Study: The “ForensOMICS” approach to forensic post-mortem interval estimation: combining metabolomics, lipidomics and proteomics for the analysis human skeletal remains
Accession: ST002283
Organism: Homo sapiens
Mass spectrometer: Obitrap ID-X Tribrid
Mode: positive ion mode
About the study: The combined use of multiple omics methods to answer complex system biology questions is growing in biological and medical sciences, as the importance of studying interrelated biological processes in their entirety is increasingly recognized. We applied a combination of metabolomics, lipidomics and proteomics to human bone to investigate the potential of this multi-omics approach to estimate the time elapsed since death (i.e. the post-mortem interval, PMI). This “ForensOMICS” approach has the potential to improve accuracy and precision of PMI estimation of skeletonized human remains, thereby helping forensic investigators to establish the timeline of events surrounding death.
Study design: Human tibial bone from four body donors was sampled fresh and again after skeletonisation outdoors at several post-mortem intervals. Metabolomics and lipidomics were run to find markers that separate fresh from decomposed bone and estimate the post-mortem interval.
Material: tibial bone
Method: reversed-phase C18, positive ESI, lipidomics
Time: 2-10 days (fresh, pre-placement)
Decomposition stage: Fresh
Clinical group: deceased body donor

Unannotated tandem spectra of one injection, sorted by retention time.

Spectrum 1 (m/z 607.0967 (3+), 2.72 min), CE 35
ProductMz | Int.
--- | ---
173.455 | 147
173.464 | 539
175.097 | 143
177.112 | 999
199.126 | 264
221.139 | 559
243.152 | 180
283.176 | 205
341.342 | 224
1168.852 | 143

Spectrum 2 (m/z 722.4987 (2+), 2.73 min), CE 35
ProductMz | Int.
--- | ---
133.086 | 55
173.459 | 210
227.201 | 999
228.205 | 34
331.176 | 30
1183.743 | 36
1200.767 | 45

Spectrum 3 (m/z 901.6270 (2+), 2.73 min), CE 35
ProductMz | Int.
--- | ---
173.459 | 999
177.112 | 816
184.074 | 194
353.217 | 170
378.802 | 155
631.974 | 165
670.619 | 154
1148.351 | 193
1166.273 | 201
1350.419 | 196

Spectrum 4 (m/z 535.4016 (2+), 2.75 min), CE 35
ProductMz | Int.
--- | ---
133.086 | 999
173.463 | 341
177.112 | 471
184.073 | 100
199.126 | 200
221.139 | 331
406.250 | 136
547.333 | 83
591.359 | 108
635.384 | 105

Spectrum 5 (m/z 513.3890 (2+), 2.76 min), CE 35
ProductMz | Int.
--- | ---
133.086 | 999
173.463 | 320
177.112 | 475
199.126 | 196
221.139 | 256
327.202 | 193
328.206 | 237
384.237 | 159
496.394 | 130
547.333 | 138

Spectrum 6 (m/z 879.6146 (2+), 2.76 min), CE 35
ProductMz | Int.
--- | ---
173.457 | 999
173.466 | 523
177.112 | 678
199.125 | 308
221.139 | 426
341.342 | 265
353.218 | 266
465.236 | 271
731.108 | 450
871.600 | 267

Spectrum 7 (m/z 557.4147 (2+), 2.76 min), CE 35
ProductMz | Int.
--- | ---
117.091 | 148
133.086 | 999
134.089 | 153
147.357 | 148
173.457 | 292
177.112 | 493
221.139 | 285
265.165 | 104
283.175 | 93
549.403 | 104

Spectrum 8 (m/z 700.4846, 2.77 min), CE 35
ProductMz | Int.
--- | ---
81.070 | 42
81.999 | 24
87.045 | 46
89.060 | 151
95.086 | 37
109.102 | 31
133.087 | 159
227.203 | 999
228.206 | 41
583.449 | 24

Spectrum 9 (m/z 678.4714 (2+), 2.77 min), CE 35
ProductMz | Int.
--- | ---
133.086 | 54
147.350 | 51
147.360 | 105
173.459 | 238
184.074 | 65
227.201 | 999
228.204 | 43
1095.688 | 50
1112.720 | 42
1156.736 | 48

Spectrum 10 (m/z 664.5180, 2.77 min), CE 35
ProductMz | Int.
--- | ---
86.096 | 311
89.060 | 999
133.086 | 983
184.073 | 685
227.201 | 609
233.190 | 371
277.217 | 608
496.270 | 605
608.398 | 654
647.439 | 596

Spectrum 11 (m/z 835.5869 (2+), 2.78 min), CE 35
ProductMz | Int.
--- | ---
173.453 | 150
173.463 | 999
175.097 | 83
177.112 | 428
178.116 | 110
199.126 | 91
221.139 | 237
309.192 | 96
341.342 | 103
837.091 | 113

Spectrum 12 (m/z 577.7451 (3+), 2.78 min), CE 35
ProductMz | Int.
--- | ---
173.454 | 212
173.463 | 999
177.112 | 600
199.126 | 309
309.192 | 170
557.670 | 157
579.391 | 278
635.387 | 222
723.443 | 162
1287.169 | 191

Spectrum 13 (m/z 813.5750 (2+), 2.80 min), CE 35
ProductMz | Int.
--- | ---
173.453 | 165
173.463 | 999
177.112 | 460
221.139 | 342
246.337 | 107
341.343 | 233
355.794 | 113
385.368 | 202
805.565 | 109
813.573 | 509

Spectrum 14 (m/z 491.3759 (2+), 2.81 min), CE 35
ProductMz | Int.
--- | ---
117.091 | 109
133.086 | 999
173.457 | 175
177.112 | 550
199.125 | 113
221.139 | 360
313.311 | 109
362.223 | 183
503.308 | 167
547.334 | 134

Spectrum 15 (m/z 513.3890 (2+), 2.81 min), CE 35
ProductMz | Int.
--- | ---
133.086 | 999
134.090 | 123
173.455 | 262
173.464 | 401
177.112 | 480
221.139 | 188
283.176 | 133
384.738 | 129
548.339 | 139
591.359 | 133

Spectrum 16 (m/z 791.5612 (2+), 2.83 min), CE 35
ProductMz | Int.
--- | ---
133.086 | 927
173.462 | 999
177.112 | 356
199.126 | 106
221.138 | 241
229.652 | 80
341.342 | 95
412.977 | 80
861.079 | 84
1289.424 | 85

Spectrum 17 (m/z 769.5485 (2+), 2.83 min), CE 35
ProductMz | Int.
--- | ---
133.086 | 999
173.454 | 182
173.463 | 648
177.112 | 424
221.139 | 241
309.191 | 143
341.342 | 129
761.034 | 118
761.535 | 131
769.550 | 178

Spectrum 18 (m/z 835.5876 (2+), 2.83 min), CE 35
ProductMz | Int.
--- | ---
173.455 | 550
173.464 | 999
177.113 | 246
184.074 | 141
221.139 | 242
495.936 | 90
603.595 | 89
909.414 | 92
1443.623 | 110
1577.250 | 96

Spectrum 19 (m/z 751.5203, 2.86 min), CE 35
ProductMz | Int.
--- | ---
99.915 | 30
101.874 | 42
117.091 | 42
155.813 | 52
155.941 | 59
251.148 | 56
329.837 | 61
347.256 | 63
751.518 | 999

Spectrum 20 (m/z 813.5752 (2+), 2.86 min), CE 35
ProductMz | Int.
--- | ---
147.356 | 428
147.366 | 247
173.462 | 991
177.112 | 999
221.139 | 261
265.166 | 263
283.176 | 221
341.342 | 438
805.560 | 324
813.573 | 537

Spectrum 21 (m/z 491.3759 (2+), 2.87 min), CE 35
ProductMz | Int.
--- | ---
117.091 | 98
133.086 | 999
173.461 | 417
177.112 | 536
221.139 | 257
362.223 | 258
503.307 | 152
547.334 | 145
591.359 | 103
635.384 | 97

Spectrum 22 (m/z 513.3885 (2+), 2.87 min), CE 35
ProductMz | Int.
--- | ---
133.086 | 999
147.354 | 168
173.465 | 215
177.112 | 559
199.125 | 179
221.139 | 291
327.202 | 361
328.205 | 389
384.237 | 167
496.394 | 232

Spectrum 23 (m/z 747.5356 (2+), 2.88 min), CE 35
ProductMz | Int.
--- | ---
133.086 | 999
173.458 | 466
177.112 | 574
199.125 | 135
221.139 | 287
309.192 | 133
341.343 | 145
353.218 | 140
747.539 | 161
1212.877 | 116

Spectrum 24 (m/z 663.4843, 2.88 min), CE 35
ProductMz | Int.
--- | ---
204.849 | 187
302.969 | 141
327.077 | 285
370.087 | 144
383.142 | 517
439.204 | 453
495.267 | 999
551.330 | 640
607.391 | 578

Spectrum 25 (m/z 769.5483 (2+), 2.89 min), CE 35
ProductMz | Int.
--- | ---
133.086 | 999
147.358 | 105
173.463 | 346
177.112 | 470
199.125 | 109
221.139 | 254
243.152 | 100
341.342 | 134
769.548 | 234
1004.620 | 116

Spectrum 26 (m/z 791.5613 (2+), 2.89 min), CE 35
ProductMz | Int.
--- | ---
133.086 | 567
173.458 | 999
173.468 | 181
177.112 | 314
221.139 | 217
282.959 | 101
385.369 | 160
527.152 | 105
1001.232 | 97
1137.683 | 116

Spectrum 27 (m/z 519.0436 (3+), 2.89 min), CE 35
ProductMz | Int.
--- | ---
133.086 | 626
173.455 | 460
173.464 | 999
177.112 | 329
199.125 | 143
221.138 | 202
265.165 | 94
269.933 | 97
309.192 | 99
365.753 | 106

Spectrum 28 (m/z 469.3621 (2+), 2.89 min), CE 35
ProductMz | Int.
--- | ---
133.086 | 896
173.462 | 999
177.113 | 333
199.126 | 152
283.176 | 245
284.180 | 216
340.210 | 372
452.369 | 267
503.307 | 189
671.399 | 115

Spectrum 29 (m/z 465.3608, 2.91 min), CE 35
ProductMz | Int.
--- | ---
107.854 | 486
116.911 | 464
147.827 | 467
150.837 | 559
224.766 | 568
283.271 | 500
465.360 | 999

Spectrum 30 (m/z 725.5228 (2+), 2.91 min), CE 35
ProductMz | Int.
--- | ---
133.086 | 999
147.355 | 101
173.461 | 273
175.096 | 102
177.112 | 438
221.139 | 244
341.342 | 107
717.511 | 117
1080.799 | 105
1212.880 | 99

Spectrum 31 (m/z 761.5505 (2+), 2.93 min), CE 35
ProductMz | Int.
--- | ---
133.086 | 335
173.462 | 999
177.112 | 96
379.914 | 75
380.474 | 80
744.561 | 78
761.551 | 247
1279.988 | 91
1477.033 | 264
1478.033 | 355

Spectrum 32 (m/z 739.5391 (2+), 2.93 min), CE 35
ProductMz | Int.
--- | ---
133.086 | 678
147.356 | 667
147.367 | 353
173.454 | 345
173.464 | 999
177.113 | 300
739.533 | 292
808.824 | 269
1433.005 | 962
1434.004 | 783

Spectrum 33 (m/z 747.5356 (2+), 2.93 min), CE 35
ProductMz | Int.
--- | ---
133.086 | 999
173.456 | 528
173.466 | 349
177.112 | 611
221.139 | 354
229.652 | 165
341.342 | 196
385.369 | 205
739.521 | 196
747.538 | 182

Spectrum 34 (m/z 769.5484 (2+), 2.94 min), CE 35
ProductMz | Int.
--- | ---
133.086 | 764
173.451 | 145
173.462 | 999
177.112 | 373
221.139 | 276
341.343 | 115
421.417 | 93
761.539 | 111
769.549 | 226
922.004 | 115

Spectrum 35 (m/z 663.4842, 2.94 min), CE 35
ProductMz | Int.
--- | ---
101.016 | 184
161.211 | 180
327.078 | 378
383.142 | 278
439.205 | 423
495.267 | 935
528.025 | 191
551.329 | 433
607.341 | 187
607.392 | 999

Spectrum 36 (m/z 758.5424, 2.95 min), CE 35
ProductMz | Int.
--- | ---
89.060 | 762
111.983 | 565
126.853 | 703
133.086 | 936
212.245 | 819
280.171 | 999
283.265 | 988
294.844 | 784
306.330 | 858
476.957 | 863

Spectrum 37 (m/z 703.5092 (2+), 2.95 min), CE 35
ProductMz | Int.
--- | ---
133.086 | 999
173.454 | 139
173.463 | 598
177.112 | 497
199.126 | 96
221.138 | 178
341.342 | 94
695.499 | 97
1154.986 | 72
1212.874 | 71

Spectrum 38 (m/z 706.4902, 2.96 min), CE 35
ProductMz | Int.
--- | ---
89.060 | 999
133.087 | 668
177.113 | 379
184.074 | 527
188.071 | 283
277.967 | 297
283.175 | 325
312.164 | 303
634.512 | 359
643.462 | 349

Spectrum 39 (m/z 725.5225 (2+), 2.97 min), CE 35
ProductMz | Int.
--- | ---
133.086 | 999
173.455 | 252
173.465 | 281
177.112 | 568
199.126 | 157
221.139 | 300
309.190 | 150
341.342 | 132
717.510 | 154
1213.873 | 151

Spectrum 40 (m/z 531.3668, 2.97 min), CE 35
ProductMz | Int.
--- | ---
95.891 | 78
122.065 | 87
142.863 | 96
150.064 | 103
476.476 | 92
531.364 | 999

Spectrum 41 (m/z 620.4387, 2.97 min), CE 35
ProductMz | Int.
--- | ---
89.060 | 245
121.065 | 97
133.086 | 293
277.217 | 216
355.901 | 108
491.288 | 136
495.853 | 96
603.410 | 174
604.299 | 122
620.442 | 999

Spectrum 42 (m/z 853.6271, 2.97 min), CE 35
ProductMz | Int.
--- | ---
95.936 | 497
123.066 | 726
129.102 | 747
133.868 | 750
135.919 | 742
138.838 | 801
166.152 | 999

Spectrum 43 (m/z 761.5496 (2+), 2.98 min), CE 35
ProductMz | Int.
--- | ---
133.086 | 251
173.453 | 216
173.463 | 999
177.940 | 90
548.336 | 125
725.810 | 111
761.539 | 104
1477.027 | 232
1478.041 | 254
1508.119 | 106

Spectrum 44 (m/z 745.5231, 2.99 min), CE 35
ProductMz | Int.
--- | ---
89.060 | 421
93.890 | 460
98.944 | 547
99.022 | 460
105.051 | 500
108.148 | 507
109.101 | 535
227.129 | 999
408.446 | 849
619.905 | 965

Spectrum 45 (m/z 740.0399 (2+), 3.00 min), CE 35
ProductMz | Int.
--- | ---
133.086 | 432
173.456 | 999
173.466 | 717
201.112 | 142
217.676 | 142
349.831 | 138
397.318 | 144
981.918 | 165
1433.002 | 624
1434.011 | 682

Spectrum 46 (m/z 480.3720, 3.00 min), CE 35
ProductMz | Int.
--- | ---
85.101 | 465
89.060 | 999
103.039 | 472
133.086 | 622
239.150 | 878
311.898 | 473
392.727 | 462
398.786 | 492
435.371 | 775
469.753 | 460

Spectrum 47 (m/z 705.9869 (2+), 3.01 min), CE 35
ProductMz | Int.
--- | ---
133.086 | 515
173.464 | 999
184.074 | 392
643.457 | 306
877.496 | 350
965.554 | 533
1041.729 | 339
1099.995 | 309
1130.780 | 323
1217.834 | 379

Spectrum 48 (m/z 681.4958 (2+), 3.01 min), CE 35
ProductMz | Int.
--- | ---
133.086 | 999
173.454 | 139
173.463 | 673
175.097 | 77
177.112 | 359
221.139 | 203
265.164 | 96
341.343 | 76
557.013 | 77
681.491 | 77

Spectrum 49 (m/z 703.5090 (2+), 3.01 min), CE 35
ProductMz | Int.
--- | ---
133.086 | 999
173.454 | 333
173.464 | 811
177.112 | 489
199.125 | 108
221.139 | 174
287.537 | 98
309.191 | 112
341.341 | 163
1213.451 | 107

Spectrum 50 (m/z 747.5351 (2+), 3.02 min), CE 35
ProductMz | Int.
--- | ---
133.086 | 710
173.454 | 288
173.463 | 999
177.112 | 274
221.139 | 151
438.733 | 98
643.949 | 101
825.858 | 96
1422.289 | 100
1439.772 | 117

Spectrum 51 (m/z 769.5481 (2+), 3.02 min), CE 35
ProductMz | Int.
--- | ---
133.086 | 999
147.351 | 334
147.362 | 412
173.462 | 874
177.112 | 533
221.139 | 291
385.368 | 180
471.263 | 172
509.387 | 168
717.498 | 161

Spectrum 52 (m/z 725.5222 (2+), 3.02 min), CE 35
ProductMz | Int.
--- | ---
133.086 | 999
173.457 | 600
173.466 | 248
177.112 | 603
221.138 | 529
341.342 | 214
353.219 | 195
385.369 | 213
916.569 | 190
1124.822 | 204

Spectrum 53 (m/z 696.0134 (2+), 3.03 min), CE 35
ProductMz | Int.
--- | ---
133.086 | 376
173.456 | 317
173.465 | 503
177.112 | 333
614.487 | 425
615.502 | 140
978.883 | 166
1248.304 | 146
1344.955 | 552
1345.959 | 999

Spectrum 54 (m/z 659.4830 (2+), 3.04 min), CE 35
ProductMz | Int.
--- | ---
133.086 | 768
134.089 | 107
155.029 | 96
173.457 | 999
173.467 | 365
177.112 | 372
178.116 | 109
199.126 | 104
499.603 | 108
945.316 | 106

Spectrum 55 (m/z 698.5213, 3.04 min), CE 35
ProductMz | Int.
--- | ---
81.070 | 302
89.060 | 310
109.102 | 333
128.045 | 291
259.070 | 302
311.297 | 999
338.147 | 280
379.341 | 317
606.523 | 377
617.520 | 369

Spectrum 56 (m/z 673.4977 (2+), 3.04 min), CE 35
ProductMz | Int.
--- | ---
133.086 | 754
173.455 | 535
173.465 | 890
177.112 | 243
459.281 | 125
460.285 | 251
673.501 | 999
711.930 | 137
1300.930 | 506
1301.930 | 722

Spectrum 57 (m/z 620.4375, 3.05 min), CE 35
ProductMz | Int.
--- | ---
89.060 | 219
121.065 | 80
133.086 | 162
227.201 | 134
233.190 | 102
277.216 | 173
371.351 | 73
491.287 | 75
603.411 | 197
620.443 | 999

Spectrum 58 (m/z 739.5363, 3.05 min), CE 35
ProductMz | Int.
--- | ---
89.060 | 611
120.989 | 543
121.992 | 447
205.213 | 531
253.806 | 683
305.078 | 723
406.354 | 656
493.392 | 999
508.531 | 654
661.507 | 703

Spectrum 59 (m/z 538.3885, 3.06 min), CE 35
ProductMz | Int.
--- | ---
86.096 | 175
89.060 | 75
104.107 | 659
125.000 | 82
184.074 | 999
283.264 | 41
286.078 | 34
355.322 | 55
520.377 | 129
538.388 | 640

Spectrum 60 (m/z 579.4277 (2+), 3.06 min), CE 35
ProductMz | Int.
--- | ---
133.086 | 106
147.344 | 81
147.354 | 187
147.364 | 116
173.456 | 219
173.465 | 230
227.201 | 999
521.863 | 76
581.368 | 293
918.596 | 81

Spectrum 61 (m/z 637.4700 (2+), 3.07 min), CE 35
ProductMz | Int.
--- | ---
131.070 | 183
133.086 | 965
134.089 | 308
147.351 | 329
147.361 | 341
173.461 | 999
177.112 | 317
221.139 | 189
630.460 | 250
639.446 | 245

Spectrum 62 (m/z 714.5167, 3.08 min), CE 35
ProductMz | Int.
--- | ---
89.060 | 550
133.087 | 554
159.192 | 399
240.073 | 376
253.733 | 364
259.171 | 374
441.251 | 894
467.379 | 999
679.477 | 366
707.608 | 433

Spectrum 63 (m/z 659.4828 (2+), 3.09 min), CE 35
ProductMz | Int.
--- | ---
117.091 | 120
131.071 | 84
133.086 | 999
155.099 | 71
173.459 | 381
177.112 | 427
178.116 | 72
221.139 | 152
287.399 | 71
1248.045 | 67

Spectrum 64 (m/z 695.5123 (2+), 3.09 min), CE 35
ProductMz | Int.
--- | ---
133.086 | 539
147.357 | 737
147.367 | 317
173.455 | 734
173.465 | 999
218.648 | 314
614.488 | 904
615.497 | 507
1344.962 | 518
1345.963 | 650

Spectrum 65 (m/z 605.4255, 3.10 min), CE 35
ProductMz | Int.
--- | ---
184.075 | 31
205.981 | 35
210.129 | 35
288.926 | 42
587.106 | 43
605.424 | 999

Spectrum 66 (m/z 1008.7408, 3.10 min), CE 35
ProductMz | Int.
--- | ---
173.976 | 852
197.199 | 693
243.037 | 724
251.276 | 999
318.326 | 839
388.820 | 883
394.892 | 768
410.819 | 895
426.176 | 795
549.006 | 803

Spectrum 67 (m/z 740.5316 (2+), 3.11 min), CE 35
ProductMz | Int.
--- | ---
147.350 | 238
147.359 | 500
147.370 | 216
147.380 | 191
173.462 | 999
441.249 | 664
493.390 | 431
551.397 | 262
740.527 | 639
806.051 | 175

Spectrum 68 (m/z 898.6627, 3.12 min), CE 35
ProductMz | Int.
--- | ---
95.027 | 387
97.954 | 380
107.002 | 441
125.026 | 551
135.117 | 766
180.166 | 802
243.184 | 777
331.214 | 811
452.994 | 929
784.159 | 999

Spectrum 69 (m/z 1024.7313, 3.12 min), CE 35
ProductMz | Int.
--- | ---
152.053 | 869
214.847 | 806
217.124 | 896
350.424 | 999

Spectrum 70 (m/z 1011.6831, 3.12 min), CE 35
ProductMz | Int.
--- | ---
133.086 | 465
231.988 | 504
233.988 | 483
254.946 | 482
276.986 | 494
310.068 | 589
323.152 | 582
378.920 | 671
587.563 | 579
1011.672 | 999

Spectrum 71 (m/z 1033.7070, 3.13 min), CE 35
ProductMz | Int.
--- | ---
177.113 | 552
254.108 | 391
346.084 | 422
375.313 | 364
549.343 | 393
761.345 | 418
769.333 | 365
802.190 | 395
802.588 | 380
1033.708 | 999

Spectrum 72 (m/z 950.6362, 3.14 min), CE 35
ProductMz | Int.
--- | ---
203.107 | 95
259.170 | 999
401.036 | 47
413.757 | 44
431.296 | 41
480.524 | 47
492.855 | 42
549.101 | 42
922.132 | 51

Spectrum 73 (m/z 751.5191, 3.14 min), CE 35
ProductMz | Int.
--- | ---
138.849 | 34
159.963 | 35
180.180 | 36
344.302 | 36
395.451 | 40
421.115 | 36
496.423 | 36
529.262 | 40
606.674 | 40
751.519 | 999

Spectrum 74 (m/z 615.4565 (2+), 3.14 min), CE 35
ProductMz | Int.
--- | ---
117.091 | 162
133.086 | 999
173.458 | 514
177.112 | 666
199.125 | 201
221.139 | 344
243.152 | 161
341.343 | 174
386.371 | 116
740.462 | 154

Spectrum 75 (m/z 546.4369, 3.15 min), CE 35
ProductMz | Int.
--- | ---
103.039 | 774
121.963 | 658
227.128 | 632
276.789 | 684
308.114 | 717
316.249 | 627
431.895 | 628
487.281 | 999
511.395 | 846
517.486 | 687

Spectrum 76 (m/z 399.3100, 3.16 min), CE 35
ProductMz | Int.
--- | ---
115.087 | 217
119.984 | 59
129.055 | 87
131.972 | 73
188.774 | 68
310.312 | 116
399.309 | 999

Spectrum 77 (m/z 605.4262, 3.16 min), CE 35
ProductMz | Int.
--- | ---
137.085 | 37
142.856 | 40
166.840 | 40
173.104 | 45
212.057 | 38
303.670 | 37
364.322 | 52
534.327 | 39
595.340 | 40
605.424 | 999

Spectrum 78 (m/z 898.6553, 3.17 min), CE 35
ProductMz | Int.
--- | ---
138.107 | 650
161.902 | 854
168.836 | 688
188.841 | 723
255.073 | 779
321.246 | 760
417.813 | 840
507.291 | 837
752.032 | 999
753.829 | 923

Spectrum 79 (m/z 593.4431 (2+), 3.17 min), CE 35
ProductMz | Int.
--- | ---
133.086 | 748
134.089 | 164
173.459 | 999
177.112 | 382
199.126 | 184
221.139 | 319
341.342 | 124
585.431 | 212
785.495 | 133
993.752 | 120

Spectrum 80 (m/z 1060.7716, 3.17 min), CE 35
ProductMz | Int.
--- | ---
210.799 | 23
212.227 | 25
220.088 | 21
227.201 | 999
237.887 | 22
271.227 | 35
475.575 | 29
860.563 | 31
922.818 | 32
1060.769 | 198

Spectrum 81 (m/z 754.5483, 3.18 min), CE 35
ProductMz | Int.
--- | ---
89.060 | 302
174.975 | 315
227.128 | 552
227.290 | 334
493.389 | 615
533.022 | 373
617.717 | 492
638.098 | 521
719.506 | 424
754.540 | 999

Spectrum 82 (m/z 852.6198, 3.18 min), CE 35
ProductMz | Int.
--- | ---
95.085 | 578
121.101 | 665
137.109 | 659
144.956 | 642
227.128 | 999
302.969 | 819
321.366 | 841
324.759 | 781
420.401 | 782
537.595 | 953

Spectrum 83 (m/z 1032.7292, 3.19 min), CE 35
ProductMz | Int.
--- | ---
100.129 | 574
103.953 | 529
136.165 | 699
228.114 | 840
247.255 | 866
447.970 | 950
607.917 | 925
626.469 | 991
683.296 | 999

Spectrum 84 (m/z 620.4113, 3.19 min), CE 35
ProductMz | Int.
--- | ---
87.044 | 310
89.060 | 999
133.086 | 612
184.074 | 865
233.190 | 524
277.216 | 603
321.245 | 365
382.357 | 310
603.414 | 843
611.213 | 315

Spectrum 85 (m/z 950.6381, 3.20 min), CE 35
ProductMz | Int.
--- | ---
203.107 | 70
215.787 | 76
259.169 | 999
490.398 | 87
509.481 | 70
617.021 | 81
662.997 | 86
686.766 | 88
841.295 | 75
868.902 | 81

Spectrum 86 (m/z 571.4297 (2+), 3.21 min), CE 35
ProductMz | Int.
--- | ---
117.091 | 111
133.086 | 999
173.461 | 331
177.112 | 505
199.126 | 128
221.139 | 270
341.343 | 119
428.263 | 157
554.435 | 98
562.915 | 114

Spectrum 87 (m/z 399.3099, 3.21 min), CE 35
ProductMz | Int.
--- | ---
139.125 | 54
236.769 | 64
265.272 | 94
318.846 | 76
383.271 | 55
399.309 | 999

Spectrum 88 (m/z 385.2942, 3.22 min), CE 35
ProductMz | Int.
--- | ---
75.046 | 162
106.868 | 147
144.900 | 169
153.925 | 175
235.778 | 153
324.327 | 621
340.937 | 156
370.064 | 171
385.294 | 999

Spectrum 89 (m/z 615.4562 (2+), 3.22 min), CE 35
ProductMz | Int.
--- | ---
133.086 | 308
141.790 | 67
166.696 | 67
173.460 | 999
177.113 | 84
199.517 | 67
217.323 | 66
522.171 | 71
649.882 | 85
1087.057 | 95

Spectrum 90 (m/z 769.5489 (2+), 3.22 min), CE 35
ProductMz | Int.
--- | ---
133.086 | 743
173.459 | 999
177.112 | 305
221.139 | 157
335.533 | 92
341.342 | 149
761.535 | 127
769.550 | 119
1168.845 | 105
1265.775 | 94

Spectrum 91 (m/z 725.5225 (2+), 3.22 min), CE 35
ProductMz | Int.
--- | ---
133.086 | 999
147.340 | 245
147.350 | 262
147.360 | 398
147.371 | 173
173.456 | 543
173.466 | 394
177.112 | 751
221.138 | 387
353.218 | 253

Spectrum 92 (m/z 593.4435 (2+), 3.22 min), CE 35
ProductMz | Int.
--- | ---
133.086 | 815
173.456 | 995
173.465 | 999
173.476 | 170
177.112 | 460
199.125 | 150
221.139 | 310
450.276 | 207
591.362 | 170
1147.333 | 128

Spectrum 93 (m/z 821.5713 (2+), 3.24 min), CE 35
ProductMz | Int.
--- | ---
147.347 | 235
147.357 | 558
147.367 | 209
173.458 | 999
173.467 | 192
184.074 | 366
468.894 | 186
823.567 | 290
1266.308 | 182
1323.332 | 184

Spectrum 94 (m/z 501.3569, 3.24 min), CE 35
ProductMz | Int.
--- | ---
87.874 | 13
109.004 | 13
233.078 | 24
466.363 | 20
501.356 | 999

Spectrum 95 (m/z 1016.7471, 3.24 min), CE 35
ProductMz | Int.
--- | ---
227.201 | 999
271.227 | 28
576.581 | 21
838.524 | 20
1016.745 | 260

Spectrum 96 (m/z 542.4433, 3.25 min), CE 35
ProductMz | Int.
--- | ---
89.060 | 999
133.086 | 962
139.893 | 303
205.257 | 350
228.061 | 293
273.940 | 323
327.203 | 426
329.209 | 339
480.686 | 295

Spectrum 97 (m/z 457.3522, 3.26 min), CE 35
ProductMz | Int.
--- | ---
71.920 | 45
85.028 | 170
168.925 | 43
184.076 | 48
210.135 | 44
289.099 | 81
345.162 | 111
401.225 | 413
411.427 | 40
457.352 | 999

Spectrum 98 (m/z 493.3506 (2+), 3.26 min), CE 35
ProductMz | Int.
--- | ---
173.456 | 274
173.466 | 159
288.924 | 55
378.842 | 66
425.269 | 58
436.834 | 54
482.201 | 57
483.044 | 51
493.352 | 999
726.447 | 53

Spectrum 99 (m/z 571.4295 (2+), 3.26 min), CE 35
ProductMz | Int.
--- | ---
133.086 | 999
173.462 | 991
177.112 | 580
184.566 | 110
221.138 | 235
272.272 | 113
371.228 | 127
428.264 | 106
635.388 | 144
790.255 | 126

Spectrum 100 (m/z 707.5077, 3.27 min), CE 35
ProductMz | Int.
--- | ---
96.052 | 17
367.015 | 20
420.288 | 25
433.297 | 22
525.113 | 17
533.386 | 74
589.408 | 40
619.422 | 98
701.526 | 18
707.501 | 999

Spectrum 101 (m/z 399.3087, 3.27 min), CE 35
ProductMz | Int.
--- | ---
68.898 | 28
70.078 | 33
103.888 | 31
147.066 | 32
161.848 | 31
296.296 | 41
399.309 | 999

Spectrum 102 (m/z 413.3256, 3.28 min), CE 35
ProductMz | Int.
--- | ---
173.461 | 28
413.325 | 999

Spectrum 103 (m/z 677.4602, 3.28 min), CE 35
ProductMz | Int.
--- | ---
98.045 | 32
122.028 | 35
133.839 | 31
227.128 | 42
293.169 | 30
507.366 | 51
576.994 | 36
677.459 | 999

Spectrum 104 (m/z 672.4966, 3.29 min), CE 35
ProductMz | Int.
--- | ---
89.060 | 999
133.086 | 760
146.900 | 359
157.005 | 351
227.128 | 462
307.247 | 374
313.274 | 564
323.308 | 357
401.218 | 441
496.878 | 357

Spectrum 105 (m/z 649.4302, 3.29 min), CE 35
ProductMz | Int.
--- | ---
121.112 | 811
139.937 | 764
158.994 | 949
173.099 | 834
246.936 | 999
274.323 | 836

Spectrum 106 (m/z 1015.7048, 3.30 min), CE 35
ProductMz | Int.
--- | ---
232.094 | 70
338.317 | 71
339.733 | 68
400.291 | 73
668.915 | 69
817.110 | 80
850.489 | 69
927.615 | 147
1001.506 | 75
1015.699 | 999

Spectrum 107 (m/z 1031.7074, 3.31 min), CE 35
ProductMz | Int.
--- | ---
133.943 | 140
253.173 | 200
322.987 | 180
723.595 | 247
771.264 | 203
800.360 | 191
858.129 | 225
885.912 | 211
943.622 | 205
1031.699 | 999

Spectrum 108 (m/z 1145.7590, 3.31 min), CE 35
ProductMz | Int.
--- | ---
113.015 | 39
196.013 | 48
485.583 | 71
531.711 | 57
896.316 | 65
1145.765 | 999

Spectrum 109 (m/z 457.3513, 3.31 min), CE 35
ProductMz | Int.
--- | ---
85.029 | 110
91.104 | 60
93.042 | 58
109.988 | 69
183.969 | 79
287.760 | 77
289.099 | 261
345.162 | 352
401.225 | 735
457.352 | 999

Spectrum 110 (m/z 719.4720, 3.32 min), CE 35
ProductMz | Int.
--- | ---
89.060 | 333
104.088 | 344
127.879 | 356
184.075 | 999
268.909 | 359
275.199 | 395
408.251 | 362

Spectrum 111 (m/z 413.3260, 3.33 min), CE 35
ProductMz | Int.
--- | ---
70.065 | 18
85.073 | 9
130.086 | 24
149.171 | 8
250.010 | 10
253.081 | 8
273.812 | 9
368.317 | 23
379.783 | 8
413.325 | 999

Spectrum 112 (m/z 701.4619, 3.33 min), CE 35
ProductMz | Int.
--- | ---
89.060 | 363
133.087 | 300
134.048 | 136
152.864 | 157
155.122 | 147
172.171 | 132
188.914 | 174
195.865 | 183
221.024 | 172
701.465 | 999

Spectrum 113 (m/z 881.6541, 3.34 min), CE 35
ProductMz | Int.
--- | ---
218.127 | 812
227.201 | 999
248.963 | 829
255.233 | 908
307.339 | 766
547.695 | 789
686.285 | 943
687.014 | 959
763.007 | 911
823.350 | 905

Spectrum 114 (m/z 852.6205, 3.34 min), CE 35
ProductMz | Int.
--- | ---
177.123 | 595
179.956 | 642
227.129 | 639
344.232 | 658
359.029 | 760
413.983 | 735
418.916 | 731
527.861 | 673
588.136 | 757
777.235 | 999

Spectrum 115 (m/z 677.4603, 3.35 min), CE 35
ProductMz | Int.
--- | ---
315.820 | 101
344.065 | 107
377.990 | 113
388.199 | 117
677.458 | 999

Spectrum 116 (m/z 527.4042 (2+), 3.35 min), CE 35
ProductMz | Int.
--- | ---
133.086 | 999
173.457 | 568
177.112 | 629
199.125 | 235
221.138 | 284
384.236 | 303
510.410 | 160
547.332 | 167
591.359 | 167
608.388 | 149

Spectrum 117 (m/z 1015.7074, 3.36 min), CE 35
ProductMz | Int.
--- | ---
176.786 | 787
264.149 | 753
274.749 | 829
496.105 | 886
503.254 | 867
568.176 | 852
608.320 | 882
628.948 | 934
702.947 | 903
850.011 | 999

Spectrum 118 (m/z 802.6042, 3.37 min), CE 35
ProductMz | Int.
--- | ---
95.079 | 188
95.086 | 201
111.948 | 221
149.918 | 334
153.127 | 270
184.073 | 999
229.005 | 339
283.264 | 439
367.043 | 390
778.011 | 369
